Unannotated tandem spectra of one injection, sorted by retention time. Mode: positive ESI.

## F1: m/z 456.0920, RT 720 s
Small peaks, ≤ 10 %: 95.0870, 111.0485, 119.0827, 123.0856, 135.0780, 211.1106, 217.1336, 299.9754, 305.2942, 354.2440, 415.0857, 440.3634
Mid-size peaks, 10–30 %: 145.0997
Big peaks, > 30 %: 456.0934

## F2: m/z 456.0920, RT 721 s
Small peaks, ≤ 10 %: 91.0571, 121.0324, 133.1043, 137.1039, 137.1348, 156.0955, 165.0738, 181.1129, 230.1621
Mid-size peaks, 10–30 %: 95.0843, 135.0850, 295.2086, 348.0436
Big peaks, > 30 %: 456.0946

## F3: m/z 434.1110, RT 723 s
Small peaks, ≤ 10 %: 183.9925, 224.9648, 248.9660, 305.9880, 306.9952
Mid-size peaks, 10–30 %: 141.9815, 266.9764, 292.9807, 350.0873, 374.0874, 376.0695, 393.1021, 394.0964
Big peaks, > 30 %: 392.0990

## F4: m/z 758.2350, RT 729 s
Small peaks, ≤ 10 %: 73.0499, 283.0541, 355.0759, 415.0433
Mid-size peaks, 10–30 %: 149.0492, 207.0367, 267.0045, 282.0574, 326.9721, 342.0245
Big peaks, > 30 %: 147.0693, 221.0894, 281.0568, 341.0240

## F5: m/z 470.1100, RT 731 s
Small peaks, ≤ 10 %: 59.9925, 95.0917, 168.0643, 173.1221, 186.0905, 207.1087, 249.2162, 368.8241, 382.2342
Mid-size peaks, 10–30 %: 103.0518, 165.0942
Big peaks, > 30 %: 116.0566, 172.1210, 470.1069

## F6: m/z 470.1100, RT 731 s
Small peaks, ≤ 10 %: 107.0829, 155.0474, 173.1202, 175.1465, 194.0170, 204.0992, 207.1052, 230.1099, 418.3347, 452.1017
Mid-size peaks, 10–30 %: 116.0559, 165.0965
Big peaks, > 30 %: 172.1221, 470.1100

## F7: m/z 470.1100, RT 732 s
Small peaks, ≤ 10 %: 59.9913, 119.0848, 136.0621, 137.1000, 146.1657, 199.1502, 207.0966, 337.2827, 349.7776, 376.0758
Mid-size peaks, 10–30 %: 165.0952
Big peaks, > 30 %: 116.0553, 172.1182, 470.1068

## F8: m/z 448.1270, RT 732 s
Small peaks, ≤ 10 %: 224.9657, 305.9891, 306.9960, 320.0031, 334.0184
Mid-size peaks, 10–30 %: 141.9817, 266.9771, 292.9814, 364.1040, 388.1031, 390.0845, 407.1176, 408.1132
Big peaks, > 30 %: 406.1147

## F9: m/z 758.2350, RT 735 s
Small peaks, ≤ 10 %: 73.0501, 283.0544, 355.0764, 415.0443
Mid-size peaks, 10–30 %: 149.0495, 207.0376, 267.0053, 282.0579, 326.9738, 342.0257
Big peaks, > 30 %: 147.0697, 221.0897, 281.0576, 341.0249

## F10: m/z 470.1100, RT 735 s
Small peaks, ≤ 10 %: 102.0610, 109.1057, 128.1422, 128.1522, 165.0908, 174.0968, 256.9976, 326.9707, 335.9497, 364.9131, 397.2994
Mid-size peaks, 10–30 %: 116.0555
Big peaks, > 30 %: 172.1165, 470.1077

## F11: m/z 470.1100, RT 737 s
Small peaks, ≤ 10 %: 117.0573, 128.1478, 159.0920, 165.0899, 266.0172, 267.2114, 269.1325, 326.9716, 329.8093, 392.1029, 428.1006
Mid-size peaks, 10–30 %: 116.0571, 172.1208
Big peaks, > 30 %: 470.1088

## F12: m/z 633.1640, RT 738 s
Small peaks, ≤ 10 %: 109.1018, 109.1159, 136.0628, 181.0966, 223.0703, 264.2801, 315.2341, 376.0717, 390.0819, 418.0652, 576.4000, 576.8937, 589.3951
Big peaks, > 30 %: 633.1612

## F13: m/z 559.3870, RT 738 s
Small peaks, ≤ 10 %: 111.0444, 113.0618, 357.2611, 358.2705, 365.2480, 425.3225, 427.3367, 469.3238, 471.3281, 487.3712, 488.3675
Mid-size peaks, 10–30 %: 516.3949
Big peaks, > 30 %: 515.3968, 559.3851

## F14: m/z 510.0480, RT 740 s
Small peaks, ≤ 10 %: 330.8979, 381.9284, 383.9261, 409.9590, 426.0299, 471.0375
Mid-size peaks, 10–30 %: 328.9018, 368.9179, 370.9165, 414.1371, 469.0420, 510.0506
Big peaks, > 30 %: 468.0381, 470.0362

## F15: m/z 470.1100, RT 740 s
Small peaks, ≤ 10 %: 57.0679, 95.0841, 106.0302, 158.0945, 165.0990, 169.9795, 173.1152, 190.9980, 231.2623, 292.9913, 382.1868
Mid-size peaks, 10–30 %: 116.0575, 172.1205
Big peaks, > 30 %: 470.1096

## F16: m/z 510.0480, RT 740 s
Small peaks, ≤ 10 %: 329.9056, 330.8973, 370.9158, 381.9270, 426.0227, 471.0349
Mid-size peaks, 10–30 %: 328.9008, 368.9188, 414.1378, 469.0399, 510.0490
Big peaks, > 30 %: 468.0386, 470.0344

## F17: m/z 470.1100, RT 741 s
Small peaks, ≤ 10 %: 88.0802, 95.0871, 118.0532, 128.1511, 132.0846, 141.0805, 142.9400, 165.0942, 176.0734, 343.4141, 394.0745
Mid-size peaks, 10–30 %: 116.0568, 172.1203
Big peaks, > 30 %: 470.1096

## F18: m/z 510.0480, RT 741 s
Small peaks, ≤ 10 %: 330.8975, 369.9227, 381.9272, 383.9261, 426.0293, 471.0335
Mid-size peaks, 10–30 %: 328.9000, 368.9193, 370.9167, 414.1370, 469.0409, 510.0502
Big peaks, > 30 %: 468.0387, 470.0362

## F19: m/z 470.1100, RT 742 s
Small peaks, ≤ 10 %: 59.9932, 95.0895, 116.0439, 128.1470, 137.1003, 294.9785, 325.2278, 340.9300, 390.0737, 454.0848, 468.3302
Mid-size peaks, 10–30 %: 116.0568, 172.1200
Big peaks, > 30 %: 470.1078

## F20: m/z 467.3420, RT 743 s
Small peaks, ≤ 10 %: 116.0591, 324.2287
Mid-size peaks, 10–30 %: 323.2257
Big peaks, > 30 %: 467.3433

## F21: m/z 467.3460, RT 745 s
Small peaks, ≤ 10 %: 109.1024, 116.0572, 149.0289, 267.1075, 269.9363, 286.0312, 324.2305, 399.3228, 427.2695
Mid-size peaks, 10–30 %: 323.2263
Big peaks, > 30 %: 467.3440

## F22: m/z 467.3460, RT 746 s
Small peaks, ≤ 10 %: 107.0860, 116.0557, 137.1346, 149.0287, 172.1202, 283.1886, 319.9922, 324.2188, 324.2353
Mid-size peaks, 10–30 %: 323.2270
Big peaks, > 30 %: 467.3436

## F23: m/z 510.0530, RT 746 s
Small peaks, ≤ 10 %: 330.8966, 369.9243, 370.9176, 381.9265, 415.1422, 426.0279, 471.0388
Mid-size peaks, 10–30 %: 328.9031, 368.9204, 414.1369, 469.0424, 510.0511
Big peaks, > 30 %: 468.0396, 470.0367

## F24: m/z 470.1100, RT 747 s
Small peaks, ≤ 10 %: 102.0956, 142.9390, 165.0983, 169.1036, 173.1203, 233.0641, 253.1200, 318.3081, 342.3266, 376.0623, 399.3101
Mid-size peaks, 10–30 %: 116.0572, 172.1206
Big peaks, > 30 %: 470.1062

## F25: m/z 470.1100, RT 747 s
Small peaks, ≤ 10 %: 57.0750, 99.0937, 112.0602, 117.0634, 119.0846, 145.1139, 173.1281, 269.1191, 325.2122, 376.0598, 428.0835
Mid-size peaks, 10–30 %: 116.0578, 172.1210
Big peaks, > 30 %: 470.1093

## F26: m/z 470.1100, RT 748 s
Small peaks, ≤ 10 %: 59.9913, 70.0661, 79.0590, 88.0777, 165.1006, 200.1017, 224.0534, 240.2237, 268.0465, 269.1198, 428.0889
Mid-size peaks, 10–30 %: 116.0571, 172.1178
Big peaks, > 30 %: 470.1091

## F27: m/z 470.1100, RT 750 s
Small peaks, ≤ 10 %: 67.0631, 91.9422, 109.0750, 135.1246, 142.9425, 173.1266, 205.1236, 286.9782, 326.9690, 329.2839, 376.0605
Mid-size peaks, 10–30 %: 116.0557, 172.1201
Big peaks, > 30 %: 470.1094

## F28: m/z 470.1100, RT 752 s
Small peaks, ≤ 10 %: 81.0765, 121.1056, 124.0766, 128.1526, 135.1271, 173.1231, 214.0579, 266.9851, 269.1263, 399.3199, 428.0881
Mid-size peaks, 10–30 %: 116.0569, 172.1191
Big peaks, > 30 %: 470.1079

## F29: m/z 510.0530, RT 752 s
Small peaks, ≤ 10 %: 330.8964, 369.9243, 381.9278, 415.1400, 426.0287, 471.0314
Mid-size peaks, 10–30 %: 328.8989, 368.9193, 370.9159, 414.1389, 469.0398, 510.0476
Big peaks, > 30 %: 468.0385, 470.0371

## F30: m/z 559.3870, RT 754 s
Small peaks, ≤ 10 %: 111.0460, 113.0613, 345.2568, 365.2520, 425.3223, 434.3257, 441.3195, 471.3277, 485.3140, 486.3175, 487.3721
Big peaks, > 30 %: 515.3936, 516.3975, 559.3848

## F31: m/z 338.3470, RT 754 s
Small peaks, ≤ 10 %: 83.0878, 116.1102
Mid-size peaks, 10–30 %: 88.0788, 102.0949, 257.2719
Big peaks, > 30 %: 256.2691

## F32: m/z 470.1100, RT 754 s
Small peaks, ≤ 10 %: 73.0536, 95.0870, 128.1469, 135.0710, 173.1207, 174.1095, 205.1291, 214.0446, 399.3107, 452.0991, 459.2464
Mid-size peaks, 10–30 %: 116.0564, 172.1193
Big peaks, > 30 %: 470.1096

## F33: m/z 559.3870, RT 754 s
Small peaks, ≤ 10 %: 111.0429, 113.0641, 291.1763, 365.2512, 426.3297, 442.3239, 469.3135, 486.3133, 517.4008
Mid-size peaks, 10–30 %: 441.3235, 485.3077, 516.3963
Big peaks, > 30 %: 515.3967, 559.3848

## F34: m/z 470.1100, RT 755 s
Small peaks, ≤ 10 %: 74.0722, 81.0716, 88.0795, 119.0913, 142.9384, 173.1228, 178.1298, 201.1243, 214.0512, 399.3121, 428.1194
Big peaks, > 30 %: 116.0568, 172.1193, 470.1060

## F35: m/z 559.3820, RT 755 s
Small peaks, ≤ 10 %: 111.0446, 365.2525, 373.2667, 416.0945, 425.3284, 434.3208, 442.3257, 445.3161, 487.3274
Mid-size peaks, 10–30 %: 441.3191, 485.3132, 516.4009
Big peaks, > 30 %: 515.3952, 559.3859

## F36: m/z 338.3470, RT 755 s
Small peaks, ≤ 10 %: 81.0741, 83.0888, 93.0732, 95.0896, 102.0939
Mid-size peaks, 10–30 %: 88.0786, 257.2719
Big peaks, > 30 %: 256.2689

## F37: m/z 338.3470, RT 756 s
Small peaks, ≤ 10 %: 83.0869, 91.0544, 93.0710, 95.0875, 97.1050, 102.0946, 116.1106
Mid-size peaks, 10–30 %: 88.0785, 257.2751
Big peaks, > 30 %: 256.2693

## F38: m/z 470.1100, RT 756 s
Small peaks, ≤ 10 %: 57.0696, 128.1457, 142.9430, 143.0794, 173.1300, 190.1081, 207.0284, 214.0331, 269.1305, 428.0840, 430.3182
Mid-size peaks, 10–30 %: 116.0574
Big peaks, > 30 %: 172.1213, 470.1076

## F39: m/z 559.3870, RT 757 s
Small peaks, ≤ 10 %: 111.0447, 113.0627, 365.2475, 425.3258, 426.3219, 441.3144, 471.3376, 472.3282, 485.3118, 487.3255, 517.3865
Mid-size peaks, 10–30 %: 515.3992, 516.3956
Big peaks, > 30 %: 559.3855

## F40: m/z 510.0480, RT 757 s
Small peaks, ≤ 10 %: 330.8996, 370.9163, 409.9517, 415.1451, 426.0244, 428.0162, 471.0344
Mid-size peaks, 10–30 %: 328.9012, 368.9181, 414.1367, 469.0402, 510.0481
Big peaks, > 30 %: 468.0371, 470.0349

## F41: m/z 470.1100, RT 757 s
Small peaks, ≤ 10 %: 57.0776, 88.0791, 117.0580, 163.1136, 214.0512, 226.0534, 252.0784, 260.0420, 326.9685, 399.3163, 400.3021
Mid-size peaks, 10–30 %: 116.0548, 172.1190
Big peaks, > 30 %: 470.1086

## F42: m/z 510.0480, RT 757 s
Small peaks, ≤ 10 %: 330.8964, 368.0356, 369.9178, 370.9159, 415.1379, 426.0252, 471.0418
Mid-size peaks, 10–30 %: 328.8993, 368.9174, 414.1370, 469.0405, 510.0486
Big peaks, > 30 %: 468.0375, 470.0363

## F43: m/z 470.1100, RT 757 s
Small peaks, ≤ 10 %: 91.9365, 103.0571, 117.0548, 162.0436, 200.0359, 212.0531, 214.0521, 230.2435, 279.1241, 326.9690, 378.8491
Mid-size peaks, 10–30 %: 116.0572
Big peaks, > 30 %: 172.1194, 470.1083

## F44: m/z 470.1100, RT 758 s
Small peaks, ≤ 10 %: 97.1049, 160.0070, 199.0411, 205.1264, 214.0456, 214.0522, 214.0636, 226.0515, 268.0358, 293.1758, 373.2516
Mid-size peaks, 10–30 %: 116.0567, 172.1196
Big peaks, > 30 %: 470.1082

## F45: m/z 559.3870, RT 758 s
Small peaks, ≤ 10 %: 113.0593, 371.2457, 425.3243, 426.3362, 441.3201, 442.3265, 469.3155, 471.3327, 485.3083, 486.3095, 488.3662, 516.4007
Mid-size peaks, 10–30 %: 515.3927
Big peaks, > 30 %: 559.3849

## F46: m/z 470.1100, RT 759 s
Small peaks, ≤ 10 %: 107.0811, 113.8579, 136.0614, 142.9392, 162.0473, 173.1241, 186.0260, 399.3138
Mid-size peaks, 10–30 %: 117.0780, 214.0506, 226.0544
Big peaks, > 30 %: 116.0564, 172.1211, 470.1085

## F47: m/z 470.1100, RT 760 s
Small peaks, ≤ 10 %: 59.9941, 95.0919, 128.1432, 199.1460, 212.2509, 214.0490, 215.0532, 376.0505
Mid-size peaks, 10–30 %: 173.1254, 226.0495, 260.0364
Big peaks, > 30 %: 116.0565, 172.1200, 470.1059

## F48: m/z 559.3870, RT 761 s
Small peaks, ≤ 10 %: 91.0606, 207.1118, 292.9748, 404.4671, 425.3197, 434.3274, 445.3101, 486.3007, 487.3561, 516.4005
Mid-size peaks, 10–30 %: 441.3240, 485.3084, 515.3932
Big peaks, > 30 %: 559.3829

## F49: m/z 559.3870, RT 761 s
Small peaks, ≤ 10 %: 109.1000, 111.0477, 348.0491, 365.2530, 425.3329, 426.3148, 441.3500, 471.3243, 486.3141, 487.3643, 488.3682
Mid-size peaks, 10–30 %: 515.3930, 516.4009
Big peaks, > 30 %: 559.3870

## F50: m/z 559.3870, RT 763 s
Small peaks, ≤ 10 %: 113.0609, 136.0622, 345.2578, 365.2435, 418.0958, 425.3252, 441.3159, 445.3189, 469.3204, 470.3203, 472.3359, 516.3992
Mid-size peaks, 10–30 %: 515.3919
Big peaks, > 30 %: 559.3878

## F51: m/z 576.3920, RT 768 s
Small peaks, ≤ 10 %: 116.0575, 140.1476, 172.1197, 173.1217, 320.8620, 331.9582, 364.9269
Big peaks, > 30 %: 576.3921

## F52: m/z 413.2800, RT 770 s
Small peaks, ≤ 10 %: 73.0514, 88.0238, 118.0417, 133.0706, 190.0278, 250.9758
Mid-size peaks, 10–30 %: 59.9938, 116.0580, 191.0275, 302.1498, 326.9760
Big peaks, > 30 %: 171.0082, 189.0211, 301.1453

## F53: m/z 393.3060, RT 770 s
Small peaks, ≤ 10 %: 151.0322
Mid-size peaks, 10–30 %: 121.0316
Big peaks, > 30 %: 149.0275, 150.0308

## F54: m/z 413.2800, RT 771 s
Mid-size peaks, 10–30 %: 73.0483, 116.0530, 171.0127, 190.0204, 230.2523, 326.9785, 327.9717, 398.9982, 413.2748
Big peaks, > 30 %: 88.0252, 189.0187, 250.9720, 267.0032, 301.1486

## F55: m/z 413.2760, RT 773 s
Small peaks, ≤ 10 %: 165.1313, 399.0040
Mid-size peaks, 10–30 %: 116.0548, 171.0111, 172.1161, 189.0154, 256.9099, 298.9130, 327.9810, 391.1002
Big peaks, > 30 %: 250.9705, 301.1433, 326.9727, 413.2737

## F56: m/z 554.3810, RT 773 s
Small peaks, ≤ 10 %: 247.9111, 331.8952, 370.9157, 411.9637, 414.1315, 416.1393, 471.0364, 472.0249, 472.0466, 512.0428, 513.0438, 514.0434
Mid-size peaks, 10–30 %: 470.0359
Big peaks, > 30 %: 554.3777

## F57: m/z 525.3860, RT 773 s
Small peaks, ≤ 10 %: 323.2251, 382.2703
Big peaks, > 30 %: 381.2672, 525.3850

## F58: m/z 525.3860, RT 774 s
Small peaks, ≤ 10 %: 323.2267, 339.2215, 382.2714
Big peaks, > 30 %: 381.2677, 525.3849

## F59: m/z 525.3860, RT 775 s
Small peaks, ≤ 10 %: 323.2258, 339.2255, 382.2697
Mid-size peaks, 10–30 %: 381.2686
Big peaks, > 30 %: 525.3857

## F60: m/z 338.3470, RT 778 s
Mid-size peaks, 10–30 %: 109.1044, 111.0840
Big peaks, > 30 %: 69.0731, 79.0572, 81.0728, 83.0887, 91.0572, 93.0732, 95.0891, 97.0678, 97.1044, 100.0792, 107.0886, 121.1052

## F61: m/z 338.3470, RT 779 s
Mid-size peaks, 10–30 %: 111.0831
Big peaks, > 30 %: 69.0732, 79.0572, 81.0730, 83.0888, 91.0575, 93.0731, 95.0886, 97.0683, 97.1047, 107.0892, 109.1049, 121.1052, 135.1203

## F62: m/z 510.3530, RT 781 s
Small peaks, ≤ 10 %: 205.8959, 326.9130, 383.9139, 409.9583
Mid-size peaks, 10–30 %: 266.2890, 299.1196, 328.9085, 370.9134, 414.1354, 437.2432, 463.2458
Big peaks, > 30 %: 468.0375, 470.0369, 510.3510

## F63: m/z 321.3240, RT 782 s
Mid-size peaks, 10–30 %: 67.0564, 69.0733, 97.1043, 109.1074, 266.0283
Big peaks, > 30 %: 79.0570, 81.0727, 83.0890, 93.0729, 95.0889, 248.9961, 250.9796, 265.0243, 281.0581

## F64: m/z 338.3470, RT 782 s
Mid-size peaks, 10–30 %: 91.0576
Big peaks, > 30 %: 69.0733, 79.0575, 81.0731, 83.0887, 93.0733, 95.0890, 97.0682, 97.1046, 107.0890, 109.1043, 111.0840, 121.1048, 135.1208

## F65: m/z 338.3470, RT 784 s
Mid-size peaks, 10–30 %: 91.0582, 111.0833, 135.1204
Big peaks, > 30 %: 69.0728, 79.0575, 81.0730, 83.0889, 93.0729, 95.0885, 97.0682, 97.1042, 107.0887, 109.1043, 121.1046

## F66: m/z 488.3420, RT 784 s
Mid-size peaks, 10–30 %: 73.0500, 116.0531, 243.1282, 385.9550, 401.9883, 419.2224, 465.2426
Big peaks, > 30 %: 147.0724, 149.0491, 384.9625, 386.9521, 400.9961, 402.9904, 488.3423

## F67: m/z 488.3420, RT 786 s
Small peaks, ≤ 10 %: 155.0670
Mid-size peaks, 10–30 %: 73.0496, 147.0704, 149.0495, 149.0671, 385.9611, 386.9546, 394.3722, 402.9723, 402.9953
Big peaks, > 30 %: 384.9629, 400.9922, 401.9966, 488.3443

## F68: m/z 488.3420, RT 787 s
Small peaks, ≤ 10 %: 73.0492
Mid-size peaks, 10–30 %: 202.0697, 287.1353, 401.9843, 402.9913, 410.7499, 477.7006, 488.3399
Big peaks, > 30 %: 147.0708, 149.0491, 384.9609, 385.9655, 386.9488, 400.9945

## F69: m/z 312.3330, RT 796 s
Small peaks, ≤ 10 %: 71.0886, 72.0476, 85.1050, 100.0791, 102.0955, 114.0955, 117.1146, 130.1269, 144.1426, 158.1584
Mid-size peaks, 10–30 %: 116.1102
Big peaks, > 30 %: 312.3326

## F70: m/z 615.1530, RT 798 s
Small peaks, ≤ 10 %: 269.0032, 270.9869
Big peaks, > 30 %: 615.1504

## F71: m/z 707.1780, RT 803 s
Small peaks, ≤ 10 %: 276.2716, 344.0222, 539.3290
Big peaks, > 30 %: 707.1798

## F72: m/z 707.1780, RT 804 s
Small peaks, ≤ 10 %: 81.0722, 95.0895, 109.1088, 252.2384, 276.2745, 277.2752, 482.4843, 510.4789
Big peaks, > 30 %: 707.1805

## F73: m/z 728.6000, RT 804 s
Small peaks, ≤ 10 %: 71.0892, 83.0900, 87.0470, 97.1050, 99.1196, 111.1198, 117.0930, 177.1167, 276.2791, 277.2812
Mid-size peaks, 10–30 %: 85.1048
Big peaks, > 30 %: 89.0633, 133.0903

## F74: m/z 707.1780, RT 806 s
Small peaks, ≤ 10 %: 95.0901, 121.1059, 133.1036, 147.1218, 235.2128, 252.2374, 277.2788, 314.2911, 330.2810, 510.4905, 539.3163, 540.3210
Mid-size peaks, 10–30 %: 276.2761
Big peaks, > 30 %: 707.1806

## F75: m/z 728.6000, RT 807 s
Small peaks, ≤ 10 %: 71.0900, 87.0468, 97.1059, 117.0936, 120.0764, 131.0752, 177.1154, 233.2336, 252.2406, 276.2735, 277.2771
Mid-size peaks, 10–30 %: 85.1040
Big peaks, > 30 %: 89.0627, 133.0899

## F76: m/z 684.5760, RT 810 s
Small peaks, ≤ 10 %: 71.0883, 86.1103, 87.0467, 90.0657, 97.1052, 111.1212, 117.0960, 125.1362, 177.1187
Mid-size peaks, 10–30 %: 85.1044
Big peaks, > 30 %: 89.0628, 133.0900

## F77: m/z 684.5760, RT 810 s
Small peaks, ≤ 10 %: 57.0723, 71.0882, 83.0889, 87.0468, 90.0596, 97.1038, 99.1203, 111.1195, 117.0911, 141.1648
Mid-size peaks, 10–30 %: 85.1039, 177.1156
Big peaks, > 30 %: 89.0630, 133.0901

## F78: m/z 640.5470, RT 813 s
Small peaks, ≤ 10 %: 69.0714, 83.0862, 85.1057, 97.1049, 111.1203, 134.0923, 177.1157, 237.0862, 438.2034, 440.1984, 474.2029
Mid-size peaks, 10–30 %: 71.0883
Big peaks, > 30 %: 89.0630, 133.0895

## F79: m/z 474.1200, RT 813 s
Small peaks, ≤ 10 %: 117.0589, 118.0523, 128.1467
Mid-size peaks, 10–30 %: 173.1231, 174.1173
Big peaks, > 30 %: 116.0563, 172.1199

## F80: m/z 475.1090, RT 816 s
Small peaks, ≤ 10 %: 57.0723, 59.9925, 128.1474
Mid-size peaks, 10–30 %: 117.0592, 118.0533, 174.1174
Big peaks, > 30 %: 116.0566, 172.1203, 173.1235

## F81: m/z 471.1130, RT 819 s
Small peaks, ≤ 10 %: 128.1463, 173.1236
Big peaks, > 30 %: 116.0556, 172.1200

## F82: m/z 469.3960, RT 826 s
Small peaks, ≤ 10 %: 107.0912, 116.0570, 172.0130, 172.1212, 173.0257, 197.9490, 228.9110, 261.8922, 268.0978, 278.1043, 281.1030, 314.0908
Mid-size peaks, 10–30 %: 280.1010
Big peaks, > 30 %: 469.3958

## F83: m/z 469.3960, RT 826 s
Small peaks, ≤ 10 %: 116.0567, 156.9910, 173.0231, 197.9482, 215.9645, 228.9148, 261.8954, 278.0964, 279.9071, 281.1022, 314.0865
Mid-size peaks, 10–30 %: 172.1203, 280.1003
Big peaks, > 30 %: 469.3946

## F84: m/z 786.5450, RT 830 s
Small peaks, ≤ 10 %: 125.0928, 327.0849, 384.1515, 497.2800, 552.3427, 607.4016
Mid-size peaks, 10–30 %: 383.1486, 440.2162
Big peaks, > 30 %: 124.0907, 439.2116, 495.2754, 496.2786, 551.3382

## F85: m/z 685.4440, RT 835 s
Small peaks, ≤ 10 %: 117.0607, 146.0058, 178.9781, 346.1838, 356.0712, 376.0319, 382.2264, 451.2024, 481.2554, 496.2849, 530.2860, 654.3925, 668.0566
Big peaks, > 30 %: 685.4458

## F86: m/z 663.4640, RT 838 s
Small peaks, ≤ 10 %: 328.0876, 384.1504, 552.3442
Mid-size peaks, 10–30 %: 440.2140, 551.3392
Big peaks, > 30 %: 327.0836, 383.1472, 439.2103, 495.2741, 496.2786

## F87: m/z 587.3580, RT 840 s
Small peaks, ≤ 10 %: 225.0575, 280.1039, 358.1658, 375.1765, 388.1805
Mid-size peaks, 10–30 %: 224.0545, 278.1030, 373.1776, 386.1805, 420.1691
Big peaks, > 30 %: 385.1773, 387.1761, 419.1660, 421.1652

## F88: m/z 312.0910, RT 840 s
Mid-size peaks, 10–30 %: 158.0172, 186.0308
Big peaks, > 30 %: 91.0580, 105.0731, 107.0879, 115.9593, 117.9866, 157.0078, 170.0155, 171.0272, 172.0370, 211.0506, 266.0952, 278.0983

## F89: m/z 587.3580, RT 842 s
Small peaks, ≤ 10 %: 170.0109, 223.0457, 224.0532, 225.0557, 358.1642, 388.1786
Mid-size peaks, 10–30 %: 278.1018, 373.1771, 386.1802, 420.1695, 421.1643
Big peaks, > 30 %: 385.1766, 387.1753, 419.1656

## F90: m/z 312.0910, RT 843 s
Big peaks, > 30 %: 79.0578, 91.0572, 93.0744, 105.0756, 107.0900, 115.9611, 117.9869, 132.9946, 154.9962, 155.9923, 170.0112, 171.0293, 172.0337, 278.1061

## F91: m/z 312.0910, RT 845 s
Mid-size peaks, 10–30 %: 154.9936
Big peaks, > 30 %: 79.0579, 91.0584, 105.0748, 107.0888, 115.9581, 155.9954, 170.0204, 171.0257, 172.0312, 173.0235, 195.0264, 278.1022, 279.0998

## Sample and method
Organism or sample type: Bacillus velezensis and Gaeumannomyces graminis
MS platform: Xevo G2 Q-Tof
Preparation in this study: Extracts from agar cultures analysed by LC-MS on a Xevo G2 Q-Tof, centroid data; three injections per sample.
Setting: interaction zone
Treatment: co-culture with G. graminis
Dataset: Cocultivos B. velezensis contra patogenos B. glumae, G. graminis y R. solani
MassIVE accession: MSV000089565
